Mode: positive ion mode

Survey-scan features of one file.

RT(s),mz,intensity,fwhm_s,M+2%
109,114.048,6.9e0,3,-
110,116.080,5.1e0,2,-
110,104.106,5.1e0,5,-
110,169.017,9.1e0,2,-
110,149.952,5.1e0,5,-
112,123.044,8.2e1,3,-
112,147.047,8.6e1,3,-
112,119.052,5.3e1,3,-
112,355.083,4.9e1,3,-
112,130.052,4.3e1,7,-
112,540.112,5.1e0,4,-
113,289.971,9.5e1,3,-
113,407.995,9.5e1,3,-
113,615.166,3.6e1,4,-
114,152.063,6.2e1,5,-
115,114.074,1.0e1,3,-
115,115.967,1.0e1,6,-
115,113.030,7.1e0,4,-
116,141.962,6.3e1,12,-
117,113.969,4.0e1,3,-
117,143.951,6.1e0,5,-
118,633.136,4.1e0,4,-
120,156.978,7.1e0,5,-
120,112.013,5.1e0,4,-
120,130.971,4.6e1,4,-
120,111.031,9.1e0,5,-
121,288.180,1.6e1,4,-
121,157.031,7.3e0,5,-
122,116.070,2.1e1,4,-
122,102.127,3.0e0,7,-
122,474.248,5.1e0,5,-
123,153.056,1.2e1,3,-
123,186.068,1.1e1,4,-
125,142.977,8.1e0,5,-
125,165.050,3.0e0,3,-
126,128.954,4.2e1,12,-
126,268.111,3.4e1,3,-
126,129.950,6.1e0,2,-
126,148.073,2.0e0,6,-
127,201.115,4.1e0,4,-
128,128.960,3.0e1,5,-
128,124.963,2.0e0,2,-
128,113.966,5.3e1,6,-
129,307.075,1.7e1,5,-
129,127.048,6.1e0,2,-
129,155.991,4.1e0,4,-
129,141.961,6.7e1,16,-
129,260.168,9.1e0,5,-
129,308.095,5.3e0,5,-
129,187.963,5.1e0,4,-
129,428.051,3.0e0,4,-
130,143.038,7.1e0,2,-
130,272.903,2.0e0,3,-
131,389.242,3.0e0,3,-
131,111.017,1.7e1,5,-
131,112.969,7.0e0,6,-
131,322.097,5.7e0,3,-
132,155.013,4.6e0,2,-
132,142.965,6.1e0,4,-
133,129.029,4.2e0,3,-
133,186.136,3.0e0,3,-
133,487.117,2.0e0,4,-
134,241.886,7.1e0,4,-
134,140.990,3.0e0,3,-
134,130.010,5.1e0,4,-
135,171.993,5.1e0,3,-
135,145.045,4.1e0,3,-
135,224.972,2.0e0,5,-
135,400.137,2.0e0,5,-
135,113.962,5.5e1,10,-
135,253.124,1.6e1,4,-
135,105.960,4.1e0,3,-
135,155.079,2.0e0,3,-
136,139.021,1.5e1,5,-
136,145.932,1.0e1,3,-
136,155.976,4.1e0,5,-
137,112.960,1.5e1,2,-
138,129.942,3.7e0,4,-
139,375.170,7.1e0,3,-
139,189.121,3.1e1,4,-
139,120.085,7.1e0,8,-
139,114.067,6.9e0,5,-
139,257.901,4.1e0,3,-
139,418.127,3.0e0,5,-
140,111.024,1.5e1,8,-
140,130.968,5.9e1,14,-
140,111.016,1.6e1,5,-
140,143.030,3.0e0,6,-
141,117.933,1.1e1,7,-
142,114.961,7.1e0,5,-
142,245.069,3.0e0,4,-
142,102.514,3.0e0,7,-
143,130.041,5.1e0,7,-
144,116.075,8.1e0,5,-
144,163.947,3.0e0,4,-
145,207.024,3.0e0,4,-
145,250.101,1.1e1,4,-
145,115.965,9.0e0,4,-
145,149.957,7.1e0,5,-
146,128.954,5.9e1,12,-
146,113.964,5.1e1,8,-
147,138.051,1.6e1,3,-
148,111.020,1.9e1,4,-
148,149.054,5.1e0,5,-
148,102.094,5.1e0,5,-
149,112.018,8.5e0,3,-
149,323.095,5.1e0,6,-
149,100.503,6.1e0,5,-
150,140.991,5.1e0,4,-
150,117.940,9.1e0,4,-
150,268.102,4.1e0,3,-
150,138.981,2.0e0,3,-
151,141.964,5.1e1,6,-
151,157.141,5.1e0,4,-
152,135.101,3.3e0,4,-
152,167.273,3.0e0,3,-
153,103.054,3.1e1,3,-
153,149.061,2.9e1,2,-
153,107.968,2.0e0,6,-
153,538.141,4.1e0,5,-
153,285.875,3.0e0,4,-
154,221.054,7.1e0,6,-
155,131.924,3.0e0,4,-
156,130.969,6.2e1,12,-
156,338.075,1.0e1,6,-
156,158.964,9.6e1,33,-
156,128.953,5.2e1,5,-
157,100.509,8.7e0,6,-
157,116.062,3.0e0,4,-
157,125.962,3.0e0,2,-
158,111.022,2.4e1,11,-
158,384.114,7.6e1,2,-
159,129.032,4.1e0,5,-
159,112.520,3.0e0,2,-
160,200.145,2.0e0,6,-
161,141.962,5.2e1,10,-
161,114.975,1.1e1,4,-
161,169.978,1.1e1,6,-
161,111.979,1.0e1,5,-
161,456.076,2.0e0,4,-
162,357.056,2.0e0,3,-
163,308.102,3.8e1,4,-
163,140.966,3.0e0,4,-
163,151.951,2.0e0,4,-
163,143.984,4.1e0,4,-
163,237.966,2.0e0,4,-
164,139.019,1.3e1,3,-
165,112.965,1.1e1,6,-
166,159.648,2.0e0,4,-
166,475.189,2.0e0,2,-
166,119.062,3.0e0,5,-
167,203.143,2.0e0,4,-
168,111.022,2.6e1,5,-
168,102.084,9.7e0,4,-
168,131.979,5.8e0,5,-
169,141.963,5.0e1,4,-
169,158.007,5.2e0,3,-
169,129.958,5.1e0,3,-
170,126.961,5.1e0,6,-
170,113.966,5.4e1,4,-
171,219.052,6.3e1,3,-
171,128.956,4.3e1,4,-
171,117.936,1.0e1,3,-
171,165.064,3.0e0,4,-
172,101.512,2.0e0,8,-
172,114.971,1.6e1,12,-
172,409.182,6.1e0,5,-
172,208.941,5.1e0,6,-
175,113.967,5.4e1,4,-
175,171.140,5.1e0,3,-
175,169.981,1.2e1,3,-
175,129.041,4.1e0,4,-
176,303.080,3.6e0,4,-
176,475.174,4.8e1,4,-
176,116.071,5.1e0,7,-
177,262.862,7.1e0,3,-
177,213.149,6.1e0,2,-
178,171.992,9.1e0,7,-
179,113.963,5.8e1,6,-
179,128.952,5.6e1,5,-
179,275.900,4.5e0,3,-
179,461.238,3.0e0,4,-
179,115.969,1.1e1,3,-
179,110.958,3.0e0,5,-
180,182.978,1.3e1,5,-
180,246.156,4.1e0,3,-
181,130.968,6.4e1,9,-
181,100.016,7.1e0,2,-
181,132.113,2.0e0,4,-
181,155.961,3.4e0,3,-
182,757.146,9.8e0,3,-
182,185.161,6.1e0,5,-
183,142.961,5.1e0,5,-
183,426.226,2.0e0,5,-
184,394.198,2.0e0,3,-
184,231.168,5.1e1,2,-
184,114.975,1.1e1,6,-
185,100.504,5.1e0,4,-
185,125.069,3.0e0,3,-
185,234.934,4.1e0,2,-
